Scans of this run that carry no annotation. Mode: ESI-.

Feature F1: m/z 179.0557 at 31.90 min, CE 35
160.9651/999
89.0437/279
142.9842/273
118.8691/163
148.9738/87
131.0418/78
159.0476/73
86.9339/71
113.0982/61
117.1215/52
70.9920/36
124.9805/28
141.0924/27
99.0313/21
134.9624/18
58.9449/16
146.8534/14
96.9346/12
105.1187/12
129.0982/12

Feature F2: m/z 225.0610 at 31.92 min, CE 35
179.0509/999
207.1381/21

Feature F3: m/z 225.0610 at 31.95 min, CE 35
178.9986/999
207.1678/15

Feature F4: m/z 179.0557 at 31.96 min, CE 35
160.9981/999
143.1069/284
89.0095/237
118.9464/179
158.9715/101
87.0875/77
117.0331/65
113.0128/55
149.0228/54
130.9830/52
141.0323/45
101.0264/35
71.0931/27
135.1353/22
124.9362/21
107.0700/16

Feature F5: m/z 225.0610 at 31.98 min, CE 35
178.9818/999
207.1297/14

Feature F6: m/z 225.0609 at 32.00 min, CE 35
178.9725/999
207.1546/23

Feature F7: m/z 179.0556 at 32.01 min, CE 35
161.0518/999
89.0429/309
143.0333/290
119.0098/174
130.9219/131
159.0412/77
148.9578/65
87.0726/61
117.0219/54
113.0560/51
140.9613/36
100.9834/32
71.0748/28
106.8466/27
125.0832/27
59.0872/16
98.9739/15
73.0817/15
92.8997/12

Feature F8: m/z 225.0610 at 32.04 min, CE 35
178.9903/999
207.1490/25

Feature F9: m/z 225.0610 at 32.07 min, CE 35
179.0108/999
207.1335/18

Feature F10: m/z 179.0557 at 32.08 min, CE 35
160.9787/999
89.0555/332
143.0485/243
118.9572/235
131.0211/114
117.0719/68
159.0376/66
113.0468/61
87.0502/57
101.1170/52
149.1045/33
141.0910/31
124.9924/25
106.9382/24
99.0636/22
80.8881/14
85.1064/11

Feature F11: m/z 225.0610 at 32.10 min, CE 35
179.0269/999
207.0529/14

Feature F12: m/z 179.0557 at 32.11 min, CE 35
161.1094/999
143.0071/297
89.0061/218
118.9761/195
159.0515/92
130.9635/85
87.0302/66
101.0422/64
148.9870/54
140.9603/52
117.0148/44
124.9924/31
135.0219/14
99.0577/12

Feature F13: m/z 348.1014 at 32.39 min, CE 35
207.1110/999
304.1002/794

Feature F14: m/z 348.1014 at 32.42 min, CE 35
207.0403/999
304.0045/826

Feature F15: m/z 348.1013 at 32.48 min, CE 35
207.0663/999
304.0309/875

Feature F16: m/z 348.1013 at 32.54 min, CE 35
207.0900/999
304.0639/840

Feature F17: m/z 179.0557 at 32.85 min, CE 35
160.9555/999
143.1101/371
89.0380/364
119.0432/228
87.1057/110
159.0203/97
117.0148/84
148.9835/70
130.8494/69
101.0892/64
113.0706/53
141.1469/35
125.0479/34
99.0052/22
135.1154/15

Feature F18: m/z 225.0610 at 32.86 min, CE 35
179.0794/999
207.0699/18

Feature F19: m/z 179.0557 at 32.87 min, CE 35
160.9730/999
89.0627/278
143.0155/240
118.9598/188
87.0723/112
113.0934/79
131.0632/74
158.8940/51
117.0708/48
106.9125/47
149.0240/35
101.0643/35
125.1039/30
99.0394/29
70.9943/24
140.9972/15
135.0089/14

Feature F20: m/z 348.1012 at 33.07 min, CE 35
207.0970/999
303.9957/806

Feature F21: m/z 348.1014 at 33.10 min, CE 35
207.0458/999
304.0236/836
270.0745/10

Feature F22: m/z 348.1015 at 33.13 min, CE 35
207.0962/999
304.1454/799
270.2450/13

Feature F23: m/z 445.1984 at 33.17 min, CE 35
152.9929/999
170.9725/100

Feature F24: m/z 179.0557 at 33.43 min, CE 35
161.0679/999
143.0695/301
89.0146/188
118.9300/130
159.1287/60
131.0213/53
141.1281/53
86.9627/44
117.0508/42
113.1434/40
101.0111/38
70.9719/37
106.9561/34
135.1145/31
125.0038/30
148.8460/25

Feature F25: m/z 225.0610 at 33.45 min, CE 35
179.0056/999
207.0115/20

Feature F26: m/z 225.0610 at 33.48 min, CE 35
178.9941/999
207.0868/23

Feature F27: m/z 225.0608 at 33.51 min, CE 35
179.0585/999
207.1838/20

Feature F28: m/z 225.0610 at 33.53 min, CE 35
179.0937/999
207.1248/19

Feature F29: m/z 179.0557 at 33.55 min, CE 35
161.1014/999
143.0958/246
89.0059/212
118.9973/117
158.9883/93
87.0749/74
130.9839/65
113.1147/49
116.9718/41
101.1223/37
135.1058/27
125.0855/25
141.1763/23
71.0511/19
148.9449/18
75.0962/10

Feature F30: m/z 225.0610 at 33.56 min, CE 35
179.0494/999
207.0167/27

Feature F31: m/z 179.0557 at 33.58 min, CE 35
161.1041/999
143.0520/300
89.0040/266
119.0794/157
87.0807/124
117.0778/85
101.0284/85
159.1022/80
113.0646/70
131.0849/63
148.9622/52
141.0532/44
85.0139/26

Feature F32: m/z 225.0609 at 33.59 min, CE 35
178.9830/999
207.0913/26

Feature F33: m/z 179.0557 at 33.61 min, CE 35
161.0305/999
143.1179/281
88.9010/268
118.9803/168
87.0767/95
158.8124/82
130.9772/78
117.1504/63
141.1397/54
149.0677/43
112.9938/42
125.1661/41
106.8951/38
159.9724/26
99.0242/13
58.9610/11

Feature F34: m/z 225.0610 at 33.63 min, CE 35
178.9856/999
207.1648/24

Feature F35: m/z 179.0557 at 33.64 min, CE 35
160.9584/999
143.0143/410
88.9323/366
118.9719/211
87.0708/132
158.9840/102
130.9921/96
141.0085/84
125.0714/69
113.0686/64
117.0126/62
100.9040/55
71.0455/41
148.9152/39
135.0345/28
115.1538/16

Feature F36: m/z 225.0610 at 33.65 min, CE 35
179.0175/999
207.1051/25

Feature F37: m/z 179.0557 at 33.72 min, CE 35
160.9756/999
89.0850/318
142.9925/260
119.0035/145
87.1087/102
159.0514/96
117.0810/88
113.0878/70
131.0650/42
140.9511/32
124.9925/31
59.0415/30
149.1602/28
101.1306/19
70.9200/16
99.0047/15

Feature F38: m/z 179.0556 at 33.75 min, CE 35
160.9866/999
88.9392/280
143.0490/273
119.0697/193
130.9173/98
117.0418/85
159.0103/76
113.0705/62
101.0147/53
86.9973/49
148.8445/46
135.0902/35
71.0621/30
140.9844/28
124.8538/22
99.0228/21
147.1438/11

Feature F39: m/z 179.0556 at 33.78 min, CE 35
161.0491/999
143.1144/307
89.0321/235
118.9871/107
112.9382/107
87.0959/102
130.9804/95
159.1149/76
117.0506/56
101.1350/46
149.0915/44
125.0133/33
70.9516/31
104.9082/19
98.9813/18
141.0841/17
129.0470/10

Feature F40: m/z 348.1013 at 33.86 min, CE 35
207.0438/999
304.0306/868
270.1807/10

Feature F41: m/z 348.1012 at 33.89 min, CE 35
207.1599/999
304.0648/829
270.2512/11

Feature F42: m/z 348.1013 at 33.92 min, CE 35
207.0695/999
304.0239/807

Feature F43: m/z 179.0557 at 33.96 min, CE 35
161.1155/999
143.1062/287
89.0762/280
119.0361/209
159.0370/98
87.0068/97
113.0726/77
101.0711/63
141.1602/62
131.0328/54
149.0179/43
135.0338/27
125.0251/21

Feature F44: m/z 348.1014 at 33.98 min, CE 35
207.0586/999
304.0666/832

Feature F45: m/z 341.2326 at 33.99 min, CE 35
243.1320/999
225.1611/691
211.2256/361
291.2741/326
193.1014/309
171.1196/145
253.1758/136
323.2439/82
305.2495/68
221.1402/56
309.2935/51
272.2929/46
273.2405/46
125.1490/38
197.2108/34
311.3267/30
239.2161/23
203.1948/19
155.1718/18
137.1556/18
238.0823/17
227.1797/15

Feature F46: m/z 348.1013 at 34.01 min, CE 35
207.0748/999
304.1672/827

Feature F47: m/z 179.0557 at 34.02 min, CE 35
161.0485/999
89.0257/272
143.1404/260
119.1168/148
87.0544/104
158.9364/87
131.0243/56
148.9700/56
101.0484/46
141.0773/46
117.0567/45
124.8961/30
106.9772/18
80.9718/12
58.9606/12
128.9232/10

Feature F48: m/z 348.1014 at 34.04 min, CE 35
207.1378/999
304.0801/819

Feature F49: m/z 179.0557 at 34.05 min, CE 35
161.0349/999
89.0489/319
143.1443/287
118.9511/181
159.0479/69
130.9552/62
117.1030/55
113.0737/46
141.0249/42
125.0573/41
87.0057/35
101.1202/32
148.9653/28
134.9820/25
98.8898/20

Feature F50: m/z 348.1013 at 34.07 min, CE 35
207.0352/999
304.0338/824

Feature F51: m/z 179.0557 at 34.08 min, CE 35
161.0764/999
89.0142/298
143.1296/245
118.9875/146
113.0458/104
159.0288/87
131.0438/68
87.0907/65
101.1012/57
117.0354/53
141.0421/34
134.9944/31
71.0237/30
114.9897/19
99.1054/16
125.1696/13
129.0583/10

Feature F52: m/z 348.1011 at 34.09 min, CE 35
207.0454/999
304.1342/854

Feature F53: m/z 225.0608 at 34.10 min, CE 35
179.0263/999
207.0223/52

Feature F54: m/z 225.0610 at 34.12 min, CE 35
179.0159/999
207.0652/29

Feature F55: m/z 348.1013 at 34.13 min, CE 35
207.0594/999
304.0257/795

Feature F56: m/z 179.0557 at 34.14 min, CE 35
160.9654/999
143.1192/290
88.9728/235
119.0218/174
87.0388/106
158.9299/81
113.0845/70
117.0558/46
131.0397/46
140.9698/37
125.0649/24
70.9738/23
150.9675/21
149.0549/17
100.9681/13

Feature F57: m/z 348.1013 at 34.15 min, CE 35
207.1409/999
304.0518/837

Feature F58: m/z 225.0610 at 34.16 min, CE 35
179.0993/999
207.1954/28

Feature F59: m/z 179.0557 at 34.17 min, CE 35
161.1104/999
143.1315/310
89.0411/241
119.0260/130
159.0551/88
113.0342/85
117.0178/82
148.9407/74
87.0883/72
131.1099/66
71.0576/59
125.1333/46
101.0593/36
141.1858/23
151.0284/11

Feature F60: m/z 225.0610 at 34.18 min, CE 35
179.0029/999
207.0378/22
161.0833/13

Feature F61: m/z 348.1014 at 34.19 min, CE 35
207.1383/999
304.0788/830

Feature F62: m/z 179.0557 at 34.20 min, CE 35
161.0149/999
143.0591/262
88.9969/242
119.0050/177
113.0991/82
130.9699/71
159.1688/69
117.0196/55
87.0942/52
149.1873/21
140.9176/13
151.0260/10

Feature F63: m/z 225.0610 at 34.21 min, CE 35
179.0262/999
207.0619/25

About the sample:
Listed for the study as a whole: Jatropha curcas, blank sample
Acquired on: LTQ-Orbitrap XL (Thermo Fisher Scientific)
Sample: organism: Jatropha curcas; tissue: fruit; dev stage: stage 2; isolate: KDRI2022_SE15_JC0002
Study: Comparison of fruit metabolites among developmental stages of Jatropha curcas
